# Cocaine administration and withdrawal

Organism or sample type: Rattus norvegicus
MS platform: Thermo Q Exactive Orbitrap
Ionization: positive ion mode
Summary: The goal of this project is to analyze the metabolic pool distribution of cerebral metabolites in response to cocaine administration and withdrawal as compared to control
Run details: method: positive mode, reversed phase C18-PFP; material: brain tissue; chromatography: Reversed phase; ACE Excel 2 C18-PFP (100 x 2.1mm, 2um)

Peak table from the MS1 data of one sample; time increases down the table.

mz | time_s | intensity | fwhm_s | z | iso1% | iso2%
154.8 | 30 | 9.5e4 | 4 | - | - | -
308.3 | 32 | 7.4e4 | 5 | 1 | 28 | -
516.8 | 32 | 3.3e4 | 4 | - | - | -
129.2 | 32 | 5.9e4 | 5 | - | - | -
255.0 | 32 | 3.6e4 | 3 | - | - | -
149.0 | 32 | 1.4e5 | 4 | - | - | -
246.8 | 32 | 1.3e5 | 4 | - | - | -
180.9 | 32 | 1.1e5 | 4 | - | - | -
248.9 | 32 | 8.7e4 | 4 | - | - | -
558.9 | 32 | 4.0e4 | 3 | - | - | -
387.9 | 32 | 4.0e4 | 4 | - | - | -
543.9 | 32 | 4.0e4 | 3 | - | - | -
643.0 | 32 | 3.9e4 | 6 | - | - | -
464.5 | 32 | 3.8e4 | 3 | 1 | 47 | -
651.4 | 32 | 3.6e4 | 2 | - | - | -
470.9 | 32 | 3.5e4 | 4 | - | - | -
331.9 | 32 | 3.5e4 | 4 | - | - | -
430.0 | 32 | 3.4e4 | 4 | - | - | -
288.8 | 32 | 3.4e4 | 6 | - | - | -
825.5 | 32 | 3.3e4 | 3 | - | - | -
439.4 | 32 | 3.2e4 | 2 | - | - | -
318.9 | 32 | 3.2e4 | 4 | - | - | -
305.7 | 33 | 6.7e4 | 3 | - | - | -
248.0 | 33 | 6.3e4 | 3 | - | - | -
515.2 | 33 | 5.9e4 | 3 | - | - | -
231.0 | 33 | 4.6e4 | 4 | - | - | -
471.8 | 33 | 4.3e4 | 4 | - | - | -
423.9 | 33 | 4.3e4 | 2 | - | - | -
430.8 | 33 | 4.1e4 | 3 | - | - | -
348.6 | 33 | 3.9e4 | 3 | - | - | -
627.9 | 33 | 3.4e4 | 4 | - | - | -
250.0 | 33 | 3.4e4 | 4 | - | - | -
473.7 | 33 | 3.4e4 | 2 | - | - | -
404.5 | 33 | 3.3e4 | 4 | - | - | -
402.5 | 33 | 1.2e5 | 3 | - | - | -
184.3 | 33 | 7.3e4 | 2 | - | - | -
194.9 | 33 | 7.1e4 | 4 | - | - | -
262.8 | 33 | 5.7e4 | 4 | - | - | -
515.8 | 33 | 5.5e4 | 5 | - | - | -
556.9 | 33 | 5.0e4 | 5 | - | - | -
304.0 | 33 | 4.9e4 | 3 | - | - | -
416.4 | 33 | 4.4e4 | 2 | - | - | -
204.2 | 33 | 3.8e4 | 5 | - | - | -
551.8 | 33 | 3.5e4 | 4 | - | - | -
583.0 | 33 | 3.2e4 | 2 | - | - | -
304.5 | 34 | 1.3e5 | 3 | - | - | -
400.5 | 34 | 1.0e5 | 4 | - | - | -
120.2 | 34 | 7.8e4 | 4 | - | - | -
265.2 | 34 | 6.7e4 | 4 | - | - | -
161.1 | 34 | 6.5e4 | 5 | - | - | -
306.5 | 34 | 5.5e4 | 4 | - | - | -
572.6 | 34 | 4.9e4 | 6 | - | - | -
414.3 | 34 | 4.6e4 | 3 | - | - | -
749.2 | 34 | 4.4e4 | 3 | - | - | -
513.7 | 34 | 4.0e4 | 2 | - | - | -
444.9 | 34 | 3.9e4 | 6 | - | - | -
332.7 | 34 | 3.9e4 | 3 | - | - | -
262.1 | 34 | 3.8e4 | 3 | - | - | -
750.2 | 34 | 3.8e4 | 3 | - | - | -
401.6 | 34 | 7.3e4 | 3 | - | - | -
661.1 | 34 | 7.3e4 | 3 | - | - | -
251.1 | 34 | 6.7e4 | 4 | - | - | -
443.8 | 34 | 5.2e4 | 4 | - | - | -
584.9 | 34 | 4.1e4 | 3 | - | - | -
543.4 | 34 | 4.1e4 | 5 | - | - | -
638.9 | 34 | 3.9e4 | 5 | - | - | -
86.3 | 34 | 3.9e4 | 3 | - | - | -
424.8 | 34 | 3.7e4 | 2 | - | - | -
529.7 | 34 | 3.7e4 | 4 | - | - | -
372.0 | 34 | 3.6e4 | 3 | - | - | -
422.6 | 34 | 3.3e4 | 3 | - | - | -
552.1 | 34 | 3.2e4 | 5 | - | - | -
215.1 | 35 | 1.0e5 | 2 | - | - | -
483.0 | 35 | 5.2e4 | 3 | - | - | -
467.0 | 35 | 4.6e4 | 2 | - | - | -
635.4 | 35 | 3.6e4 | 7 | - | - | -
399.2 | 35 | 3.6e4 | 2 | - | - | -
499.2 | 35 | 3.5e4 | 3 | - | - | -
497.2 | 35 | 3.3e4 | 3 | - | - | -
550.2 | 35 | 3.3e4 | 6 | - | - | -
183.1 | 35 | 8.4e4 | 3 | - | - | -
173.0 | 35 | 3.8e4 | 3 | - | - | -
685.5 | 35 | 3.2e4 | 3 | - | - | -
155.0 | 35 | 4.9e4 | 3 | - | - | -
205.1 | 35 | 4.1e4 | 7 | - | - | -
857.5 | 35 | 3.4e4 | 2 | - | - | -
573.1 | 35 | 3.3e4 | 4 | - | - | -
505.2 | 35 | 3.2e4 | 5 | - | - | -
830.7 | 36 | 4.9e4 | 4 | 1 | 38 | -
694.6 | 36 | 4.5e4 | 5 | - | - | -
771.7 | 36 | 4.0e4 | 4 | - | - | -
656.9 | 36 | 3.7e4 | 3 | - | - | -
974.8 | 36 | 3.7e4 | 4 | - | - | -
980.4 | 36 | 3.4e4 | 4 | - | - | -
524.5 | 36 | 3.2e4 | 5 | - | - | -
942.3 | 36 | 5.7e4 | 3 | - | - | -
672.8 | 36 | 4.8e4 | 6 | - | - | -
745.6 | 36 | 3.5e4 | 4 | - | - | -
732.9 | 36 | 3.5e4 | 5 | - | - | -
813.4 | 36 | 3.2e4 | 2 | - | - | -
646.6 | 37 | 1.2e5 | 2 | - | - | -
546.6 | 37 | 1.1e5 | 2 | 1 | 22 | -
526.8 | 37 | 1.1e5 | 2 | - | - | -
662.6 | 37 | 9.7e4 | 2 | 1 | 55 | -
375.0 | 37 | 8.6e4 | 2 | - | - | -
678.8 | 37 | 8.1e4 | 2 | 1 | 58 | -
730.8 | 37 | 6.8e4 | 3 | 1 | 56 | -
512.7 | 37 | 6.4e4 | 3 | - | - | -
462.8 | 37 | 6.3e4 | 3 | - | - | -
564.7 | 37 | 6.2e4 | 3 | - | - | -
798.6 | 37 | 5.5e4 | 3 | 1 | 66 | -
815.6 | 37 | 5.1e4 | 2 | - | - | -
85.1 | 37 | 5.1e4 | 3 | - | - | -
782.3 | 37 | 4.9e4 | 4 | - | - | -
622.9 | 37 | 4.5e4 | 3 | - | - | -
530.7 | 37 | 4.4e4 | 1 | - | - | -
571.8 | 37 | 4.3e4 | 3 | - | - | -
915.9 | 37 | 4.0e4 | 2 | - | - | -
548.8 | 37 | 3.8e4 | 2 | - | - | -
874.8 | 37 | 3.8e4 | 3 | - | - | -
608.9 | 37 | 3.8e4 | 5 | - | - | -
833.7 | 37 | 3.5e4 | 5 | - | - | -
260.9 | 37 | 3.4e4 | 5 | - | - | -
649.7 | 37 | 3.4e4 | 4 | - | - | -
925.1 | 37 | 3.3e4 | 4 | - | - | -
639.5 | 37 | 3.2e4 | 2 | - | - | -
667.5 | 37 | 3.2e4 | 2 | - | - | -
578.7 | 37 | 1.5e5 | 2 | 1 | 50 | -
594.7 | 37 | 1.4e5 | 2 | 1 | 41 | -
562.7 | 37 | 1.3e5 | 3 | 1 | 35 | -
478.7 | 37 | 1.3e5 | 2 | - | - | -
442.7 | 37 | 1.2e5 | 2 | - | - | -
714.7 | 37 | 9.3e4 | 3 | - | - | -
782.6 | 37 | 8.9e4 | 3 | 1 | 47 | -
223.1 | 37 | 8.8e4 | 4 | - | - | -
170.9 | 37 | 8.6e4 | 3 | - | - | -
159.1 | 37 | 7.8e4 | 3 | - | - | -
109.0 | 37 | 7.6e4 | 3 | - | - | -
394.8 | 37 | 7.5e4 | 2 | - | - | -
587.9 | 37 | 7.5e4 | 2 | - | - | -
536.0 | 37 | 7.4e4 | 3 | - | - | -
614.8 | 37 | 6.7e4 | 2 | - | - | -
632.9 | 37 | 6.7e4 | 2 | - | - | -
293.0 | 37 | 6.6e4 | 3 | - | - | -
698.6 | 37 | 6.5e4 | 2 | - | - | -
596.8 | 37 | 6.5e4 | 2 | - | - | -
458.8 | 37 | 6.3e4 | 2 | - | - | -
671.7 | 37 | 6.2e4 | 3 | - | - | -
746.8 | 37 | 5.9e4 | 3 | 1 | 61 | -
696.7 | 37 | 5.8e4 | 5 | - | - | -
664.5 | 37 | 5.7e4 | 3 | - | - | -
988.5 | 37 | 5.7e4 | 2 | 1 | 81 | -
687.8 | 37 | 5.5e4 | 2 | 1 | 61 | -
850.3 | 37 | 5.5e4 | 4 | 1 | 76 | -
368.0 | 37 | 5.4e4 | 2 | - | - | -
992.5 | 37 | 5.4e4 | 3 | - | - | -
755.5 | 37 | 5.2e4 | 3 | - | - | -
723.6 | 37 | 5.0e4 | 3 | - | - | -
682.7 | 37 | 4.9e4 | 4 | - | - | -
840.5 | 37 | 4.8e4 | 4 | - | - | -
817.7 | 37 | 4.8e4 | 5 | - | - | -
914.1 | 37 | 4.8e4 | 3 | - | - | -
928.6 | 37 | 4.7e4 | 3 | - | - | -
816.7 | 37 | 4.7e4 | 3 | - | - | -
598.9 | 37 | 4.6e4 | 3 | - | - | -
762.6 | 37 | 4.5e4 | 4 | - | - | -
227.2 | 37 | 4.3e4 | 3 | - | - | -
784.4 | 37 | 4.1e4 | 4 | 1 | 69 | -
344.9 | 37 | 4.1e4 | 2 | - | - | -
765.9 | 37 | 4.0e4 | 3 | - | - | -
621.6 | 37 | 4.0e4 | 5 | - | - | -
769.1 | 37 | 4.0e4 | 4 | - | - | -
591.7 | 37 | 3.9e4 | 6 | - | - | -
695.8 | 37 | 3.9e4 | 6 | - | - | -
435.9 | 37 | 3.9e4 | 3 | - | - | -
863.0 | 37 | 3.8e4 | 5 | - | - | -
631.7 | 37 | 3.8e4 | 3 | - | - | -
352.1 | 37 | 3.8e4 | 2 | - | - | -
902.4 | 37 | 3.6e4 | 2 | - | - | -
921.2 | 37 | 3.5e4 | 3 | - | - | -
976.7 | 37 | 3.4e4 | 4 | - | - | -
712.6 | 37 | 3.4e4 | 4 | - | - | -
316.0 | 37 | 3.3e4 | 4 | - | - | -
544.6 | 37 | 3.2e4 | 8 | - | - | -
189.2 | 37 | 1.2e5 | 2 | - | - | -
232.1 | 37 | 1.2e5 | 2 | - | - | -
603.8 | 37 | 1.0e5 | 3 | 1 | 38 | -
619.8 | 37 | 8.9e4 | 2 | 1 | 33 | -
668.8 | 37 | 7.8e4 | 2 | - | - | -
866.4 | 37 | 7.7e4 | 2 | 1 | 44 | -
875.8 | 37 | 6.5e4 | 2 | 1 | 60 | -
809.0 | 37 | 6.3e4 | 2 | - | - | -
751.8 | 37 | 6.2e4 | 4 | - | - | -
284.0 | 37 | 6.2e4 | 2 | - | - | -
825.5 | 37 | 6.0e4 | 2 | 1 | 56 | -
953.3 | 37 | 6.0e4 | 3 | 1 | 70 | -
768.4 | 37 | 6.0e4 | 3 | 1 | 71 | -
589.8 | 37 | 5.8e4 | 1 | - | - | -
583.0 | 37 | 5.8e4 | 1 | - | - | -
986.5 | 37 | 5.8e4 | 4 | - | - | -
